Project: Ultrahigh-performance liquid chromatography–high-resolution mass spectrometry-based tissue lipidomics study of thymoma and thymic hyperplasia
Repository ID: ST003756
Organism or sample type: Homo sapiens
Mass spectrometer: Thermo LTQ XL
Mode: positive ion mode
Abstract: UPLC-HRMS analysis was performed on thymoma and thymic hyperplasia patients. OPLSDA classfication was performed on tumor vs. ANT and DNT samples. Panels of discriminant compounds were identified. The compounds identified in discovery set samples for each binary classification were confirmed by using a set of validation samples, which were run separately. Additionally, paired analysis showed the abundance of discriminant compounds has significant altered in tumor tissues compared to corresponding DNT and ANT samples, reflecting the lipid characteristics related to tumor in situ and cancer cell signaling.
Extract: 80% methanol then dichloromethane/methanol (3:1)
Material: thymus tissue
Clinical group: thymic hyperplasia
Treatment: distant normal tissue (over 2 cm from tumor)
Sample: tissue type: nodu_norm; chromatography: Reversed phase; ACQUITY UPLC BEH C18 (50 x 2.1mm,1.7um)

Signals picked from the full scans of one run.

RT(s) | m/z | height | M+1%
33 | 428.202 | 7.7e3 | -
34 | 365.156 | 6.1e4 | -
34 | 566.269 | 4.6e4 | 33
34 | 273.167 | 4.3e4 | -
34 | 290.211 | 4.3e4 | -
34 | 130.161 | 4.2e4 | -
34 | 321.130 | 3.8e4 | -
34 | 541.210 | 3.4e4 | 45
34 | 182.081 | 3.3e4 | -
34 | 196.859 | 3.3e4 | -
34 | 190.911 | 3.2e4 | -
34 | 552.290 | 3.0e4 | -
34 | 277.104 | 2.9e4 | -
34 | 106.950 | 2.8e4 | -
34 | 548.259 | 2.8e4 | -
34 | 172.133 | 2.8e4 | -
34 | 532.263 | 2.7e4 | -
34 | 582.264 | 2.7e4 | 41
34 | 568.285 | 2.3e4 | 44
34 | 215.125 | 2.2e4 | -
34 | 564.254 | 2.1e4 | -
34 | 584.280 | 2.0e4 | 45
34 | 598.260 | 1.9e4 | -
34 | 580.248 | 1.9e4 | -
34 | 130.162 | 1.9e4 | -
34 | 226.951 | 1.9e4 | -
34 | 106.049 | 1.9e4 | -
34 | 524.258 | 1.7e4 | -
34 | 158.117 | 1.6e4 | -
34 | 600.275 | 1.4e4 | -
34 | 572.258 | 1.4e4 | -
34 | 188.175 | 1.2e4 | -
34 | 566.305 | 1.2e4 | -
34 | 616.269 | 1.1e4 | -
34 | 574.274 | 1.1e4 | -
34 | 542.269 | 1.1e4 | -
34 | 350.185 | 9.4e3 | -
34 | 150.091 | 9.3e3 | -
34 | 169.058 | 9.2e3 | -
34 | 586.251 | 9.2e3 | -
34 | 606.263 | 8.0e3 | -
34 | 193.143 | 7.7e3 | -
34 | 608.316 | 7.5e3 | -
35 | 550.274 | 6.0e4 | 17
35 | 811.306 | 4.7e4 | 51
35 | 552.326 | 4.3e4 | 15
35 | 526.275 | 3.5e4 | 28
35 | 568.321 | 1.8e4 | -
35 | 214.180 | 1.7e4 | -
35 | 624.272 | 1.4e4 | -
35 | 576.290 | 1.1e4 | -
35 | 546.256 | 9.0e3 | -
35 | 133.060 | 8.4e3 | -
36 | 147.112 | 6.8e4 | -
36 | 508.264 | 3.5e4 | -
36 | 410.157 | 9.9e3 | -
36 | 156.076 | 9.6e3 | -
36 | 576.325 | 6.4e3 | -
37 | 175.119 | 4.6e4 | -
37 | 228.196 | 4.6e4 | -
37 | 283.741 | 3.2e4 | -
37 | 432.203 | 1.8e4 | -
37 | 432.193 | 1.4e4 | -
37 | 432.287 | 1.2e4 | -
37 | 546.302 | 1.2e4 | -
37 | 578.306 | 1.2e4 | -
37 | 586.332 | 9.6e3 | -
37 | 506.248 | 8.9e3 | -
37 | 558.279 | 8.6e3 | -
37 | 755.185 | 5.8e3 | -
38 | 660.443 | 6.5e4 | 42
38 | 534.279 | 5.1e4 | 29
38 | 274.256 | 5.0e4 | -
38 | 710.457 | 4.3e4 | 54
38 | 534.316 | 4.2e4 | -
38 | 851.395 | 3.5e4 | 54
38 | 818.406 | 2.8e4 | 59
38 | 236.131 | 2.7e4 | -
38 | 180.185 | 2.0e4 | -
38 | 542.285 | 1.9e4 | -
38 | 281.188 | 1.8e4 | -
38 | 224.107 | 1.8e4 | -
38 | 550.311 | 1.8e4 | -
38 | 108.060 | 1.8e4 | -
38 | 296.255 | 1.5e4 | -
38 | 198.740 | 1.5e4 | -
38 | 534.288 | 1.4e4 | -
38 | 486.283 | 9.9e3 | -
38 | 190.743 | 7.6e3 | -
38 | 524.439 | 7.0e3 | -
39 | 196.862 | 4.7e4 | -
39 | 526.287 | 4.0e4 | -
39 | 198.746 | 3.4e4 | -
39 | 433.251 | 3.1e4 | -
39 | 273.493 | 3.1e4 | -
39 | 501.278 | 2.7e4 | -
39 | 275.262 | 2.6e4 | -
39 | 516.269 | 2.6e4 | 34
39 | 406.351 | 2.5e4 | -
39 | 192.138 | 2.1e4 | -
39 | 794.974 | 2.1e4 | -
39 | 429.170 | 1.9e4 | -
39 | 170.066 | 1.7e4 | -
39 | 453.178 | 1.6e4 | -
39 | 478.318 | 1.3e4 | -
39 | 115.068 | 1.1e4 | -
39 | 632.252 | 1.0e4 | -
39 | 135.077 | 9.9e3 | -
39 | 252.217 | 9.8e3 | -
39 | 241.409 | 9.7e3 | -
39 | 302.196 | 8.7e3 | -
39 | 540.266 | 8.7e3 | -
39 | 196.941 | 8.6e3 | -
39 | 871.324 | 6.0e3 | -
40 | 275.283 | 4.1e4 | -
40 | 555.523 | 3.0e4 | -
40 | 198.748 | 2.5e4 | -
40 | 732.501 | 2.3e4 | 70
40 | 306.255 | 1.8e4 | -
40 | 564.191 | 1.6e4 | -
40 | 474.282 | 1.3e4 | -
40 | 437.174 | 1.3e4 | -
40 | 196.782 | 1.1e4 | -
40 | 198.755 | 9.8e3 | -
40 | 1142.277 | 9.6e3 | -
40 | 483.247 | 8.3e3 | -
40 | 134.044 | 7.9e3 | -
41 | 244.263 | 2.5e4 | -
41 | 415.202 | 2.3e4 | -
41 | 554.342 | 2.2e4 | -
41 | 274.711 | 1.6e4 | -
41 | 198.743 | 1.4e4 | -
41 | 242.240 | 9.4e3 | -
41 | 291.243 | 9.3e3 | -
41 | 529.325 | 8.5e3 | -
42 | 200.237 | 4.2e4 | -
42 | 538.347 | 2.6e4 | 39
42 | 274.338 | 1.9e4 | -
42 | 512.295 | 1.7e4 | -
42 | 460.246 | 1.7e4 | -
42 | 544.300 | 1.5e4 | -
42 | 214.253 | 1.4e4 | -
42 | 560.331 | 1.3e4 | -
42 | 520.309 | 9.7e3 | -
42 | 614.438 | 8.2e3 | -
42 | 288.289 | 4.7e4 | -
42 | 496.301 | 4.4e4 | -
42 | 158.154 | 3.9e4 | -
42 | 439.189 | 2.1e4 | -
42 | 186.221 | 1.9e4 | -
42 | 172.115 | 1.8e4 | -
42 | 297.166 | 1.5e4 | -
42 | 167.012 | 1.1e4 | -
42 | 302.268 | 1.0e4 | -
42 | 546.316 | 9.3e3 | -
42 | 344.227 | 7.2e3 | -
42 | 252.109 | 6.3e3 | -
43 | 708.283 | 2.1e4 | 54
43 | 686.459 | 1.6e4 | -
43 | 306.263 | 7.8e3 | -
43 | 858.218 | 7.0e3 | -
43 | 330.299 | 5.1e3 | -
44 | 616.174 | 5.6e4 | 35
44 | 280.248 | 4.2e4 | -
44 | 294.242 | 4.0e4 | -
44 | 278.247 | 3.0e4 | -
44 | 294.206 | 2.0e4 | -
44 | 286.201 | 1.5e4 | -
44 | 332.119 | 1.4e4 | -
44 | 238.180 | 1.2e4 | -
44 | 716.507 | 1.2e4 | 47
44 | 322.236 | 1.1e4 | -
44 | 221.153 | 8.8e3 | -
44 | 646.147 | 7.9e3 | -
45 | 339.300 | 2.3e4 | -
45 | 678.210 | 2.0e4 | 69
45 | 266.211 | 1.3e4 | -
45 | 359.325 | 1.1e4 | -
45 | 182.103 | 9.3e3 | -
45 | 364.283 | 8.7e3 | -
45 | 324.273 | 8.3e3 | -
45 | 396.310 | 7.1e3 | -
45 | 263.222 | 6.9e3 | -
45 | 342.299 | 6.5e3 | -
45 | 397.200 | 6.0e3 | -
45 | 268.227 | 5.8e3 | -
45 | 319.274 | 4.8e3 | -
46 | 137.045 | 3.4e4 | -
46 | 664.158 | 2.1e4 | 39
46 | 620.433 | 1.4e4 | -
46 | 328.356 | 1.2e4 | -
46 | 369.347 | 1.1e4 | -
46 | 619.161 | 1.1e4 | -
46 | 442.257 | 8.8e3 | -
46 | 242.284 | 7.6e3 | -
46 | 627.159 | 6.8e3 | -
46 | 344.315 | 4.2e3 | -
47 | 576.408 | 2.8e4 | 39
47 | 314.341 | 1.8e4 | -
47 | 317.114 | 1.7e4 | -
47 | 484.382 | 1.6e4 | -
47 | 315.300 | 1.3e4 | -
47 | 638.328 | 1.1e4 | -
47 | 205.086 | 1.1e4 | -
47 | 334.213 | 1.1e4 | -
47 | 235.180 | 1.0e4 | -
47 | 316.320 | 1.0e4 | -
47 | 286.274 | 9.2e3 | -
47 | 375.356 | 8.8e3 | -
47 | 340.283 | 8.1e3 | -
47 | 265.170 | 7.5e3 | -
47 | 270.243 | 7.4e3 | -
47 | 286.237 | 7.4e3 | -
47 | 506.250 | 6.4e3 | -
47 | 162.148 | 6.1e3 | -
47 | 380.278 | 5.8e3 | -
47 | 185.164 | 5.0e3 | -
47 | 706.205 | 4.8e3 | -
48 | 324.216 | 4.8e4 | -
48 | 352.305 | 3.9e4 | 19
48 | 472.361 | 3.5e4 | 31
48 | 396.331 | 3.0e4 | -
48 | 440.356 | 2.1e4 | -
48 | 298.180 | 2.0e4 | -
48 | 522.281 | 1.8e4 | -
48 | 318.240 | 1.5e4 | -
48 | 509.285 | 1.2e4 | -
48 | 392.314 | 1.1e4 | -
48 | 301.141 | 1.0e4 | -
48 | 295.226 | 9.9e3 | -
48 | 528.408 | 9.8e3 | -
48 | 493.311 | 8.9e3 | -
48 | 516.387 | 8.7e3 | -
49 | 468.307 | 5.2e4 | 15
49 | 390.110 | 4.5e4 | -
49 | 799.325 | 3.4e4 | 54
49 | 391.108 | 3.0e4 | -
49 | 568.337 | 2.9e4 | -
49 | 407.136 | 2.1e4 | -
49 | 405.260 | 2.0e4 | -
49 | 449.285 | 1.8e4 | 22
49 | 434.168 | 1.8e4 | -
49 | 421.233 | 1.6e4 | -
49 | 548.271 | 1.5e4 | -
49 | 465.259 | 1.4e4 | -
49 | 427.066 | 1.3e4 | -
49 | 354.336 | 8.9e3 | -
49 | 216.064 | 6.3e3 | -
49 | 350.304 | 5.3e3 | -
49 | 457.323 | 5.3e3 | -
49 | 722.501 | 5.0e3 | -
49 | 229.154 | 4.7e3 | -
49 | 416.266 | 4.0e3 | -
49 | 569.523 | 3.9e3 | -
50 | 308.279 | 6.8e4 | 10
50 | 322.274 | 2.0e4 | -
50 | 336.310 | 1.5e4 | -
50 | 1027.573 | 1.5e4 | 84
50 | 336.229 | 9.0e3 | -
50 | 634.449 | 9.0e3 | 44
50 | 678.476 | 8.1e3 | -
50 | 372.346 | 5.6e3 | -
50 | 542.424 | 4.7e3 | -
50 | 566.318 | 4.3e3 | -
51 | 452.276 | 6.7e4 | 14
51 | 524.273 | 4.2e4 | 22
51 | 528.160 | 3.3e4 | 29
51 | 418.388 | 2.5e4 | 26
51 | 284.295 | 2.3e4 | -
51 | 196.860 | 1.9e4 | -
51 | 130.086 | 1.4e4 | -
51 | 590.423 | 1.3e4 | -
51 | 198.745 | 1.1e4 | -
51 | 558.293 | 1.0e4 | -
51 | 540.246 | 9.5e3 | -
51 | 332.279 | 9.3e3 | -
51 | 418.351 | 8.9e3 | -
51 | 390.320 | 8.9e3 | -
51 | 125.574 | 8.7e3 | -
51 | 1045.621 | 8.4e3 | -
51 | 532.153 | 7.8e3 | -
51 | 291.252 | 5.3e3 | -
51 | 196.781 | 4.6e3 | -
52 | 284.331 | 5.4e4 | -
52 | 342.372 | 3.5e4 | -
52 | 1021.621 | 3.2e4 | 48
52 | 418.309 | 2.6e4 | 38
52 | 570.352 | 1.9e4 | 45
52 | 572.254 | 1.9e4 | 20
52 | 542.319 | 1.8e4 | -
52 | 287.222 | 1.8e4 | -
52 | 546.397 | 1.3e4 | -
52 | 264.253 | 1.2e4 | -
52 | 516.247 | 1.2e4 | -
52 | 308.294 | 9.8e3 | -
52 | 304.248 | 7.8e3 | -
52 | 297.242 | 7.5e3 | -
52 | 965.631 | 6.9e3 | -
52 | 247.227 | 6.9e3 | -
52 | 484.278 | 6.7e3 | -
52 | 454.372 | 6.6e3 | -
52 | 315.231 | 6.6e3 | -
52 | 618.005 | 5.7e3 | -
52 | 146.117 | 3.4e3 | -
53 | 997.622 | 3.0e4 | 48
53 | 482.322 | 2.3e4 | 23
53 | 444.404 | 1.3e4 | -
53 | 502.322 | 1.2e4 | -
53 | 242.266 | 1.2e4 | -
53 | 119.574 | 1.1e4 | -
53 | 479.307 | 8.3e3 | -
53 | 398.325 | 6.5e3 | -
53 | 410.346 | 5.6e3 | -
53 | 706.427 | 5.4e3 | -
53 | 688.525 | 4.8e3 | -
54 | 548.254 | 2.0e4 | -
54 | 458.345 | 9.3e3 | -
54 | 520.265 | 8.7e3 | -
54 | 548.297 | 8.2e3 | -
54 | 506.285 | 7.1e3 | -
54 | 718.426 | 6.4e3 | -
54 | 820.599 | 6.1e3 | -
54 | 366.320 | 5.1e3 | -
54 | 122.125 | 4.6e3 | -
54 | 634.370 | 3.0e3 | -
55 | 530.345 | 3.7e4 | 38
55 | 400.341 | 3.0e4 | 21
55 | 600.465 | 2.2e4 | 25
55 | 644.492 | 1.5e4 | -
55 | 688.517 | 1.2e4 | -
55 | 720.441 | 1.1e4 | -
55 | 666.394 | 1.0e4 | -
55 | 370.294 | 1.0e4 | -
55 | 566.440 | 9.5e3 | -
55 | 732.543 | 7.6e3 | -
55 | 478.332 | 7.6e3 | -
55 | 414.320 | 7.5e3 | -
55 | 478.238 | 7.2e3 | -
55 | 478.359 | 6.7e3 | -
55 | 708.443 | 5.3e3 | -
55 | 136.061 | 4.8e3 | -
55 | 322.295 | 4.2e3 | -
55 | 150.112 | 4.1e3 | -
55 | 556.439 | 2.7e4 | -
55 | 426.356 | 2.0e4 | -
55 | 196.862 | 1.9e4 | -
55 | 348.289 | 1.6e4 | -
55 | 722.456 | 1.6e4 | 41
55 | 650.400 | 1.5e4 | 33
55 | 242.284 | 9.0e3 | -
55 | 648.384 | 8.7e3 | -
55 | 449.361 | 8.3e3 | -
55 | 344.315 | 7.6e3 | -
55 | 676.415 | 7.5e3 | -
55 | 550.443 | 7.1e3 | -
55 | 654.329 | 6.8e3 | -
55 | 494.418 | 6.7e3 | -
55 | 692.410 | 6.6e3 | -
55 | 609.385 | 6.3e3 | -
55 | 982.596 | 6.3e3 | -
55 | 315.311 | 5.0e3 | -
55 | 738.452 | 4.1e3 | -
55 | 375.320 | 3.8e3 | -
56 | 512.414 | 3.1e4 | 26
56 | 384.346 | 2.7e4 | 22
56 | 610.369 | 2.2e4 | 25
56 | 399.393 | 2.2e4 | -
56 | 973.621 | 2.1e4 | 56
56 | 429.403 | 2.0e4 | 32
56 | 706.462 | 1.9e4 | 44
56 | 320.258 | 1.8e4 | -
56 | 572.369 | 1.7e4 | -
56 | 496.298 | 1.3e4 | -
56 | 312.326 | 1.3e4 | -
56 | 580.358 | 1.0e4 | -
56 | 336.325 | 9.8e3 | -
56 | 999.639 | 8.9e3 | -
56 | 662.400 | 7.4e3 | -
56 | 702.534 | 7.1e3 | -
56 | 526.408 | 6.7e3 | -
56 | 624.385 | 6.6e3 | -
56 | 295.274 | 5.8e3 | -
56 | 241.410 | 4.3e3 | -
57 | 468.388 | 3.7e4 | 16
57 | 278.247 | 2.9e4 | -
57 | 518.320 | 2.6e4 | -
57 | 371.362 | 2.2e4 | -
57 | 352.320 | 2.0e4 | -
57 | 497.356 | 1.5e4 | -
57 | 636.384 | 1.3e4 | 35
57 | 397.378 | 1.2e4 | -
57 | 658.507 | 1.1e4 | -
57 | 1025.654 | 1.1e4 | -
57 | 638.401 | 1.1e4 | -
57 | 680.447 | 1.0e4 | -
57 | 317.247 | 9.3e3 | -
57 | 690.431 | 8.2e3 | -
57 | 504.340 | 7.2e3 | -
57 | 566.301 | 6.2e3 | -
57 | 958.593 | 5.8e3 | -
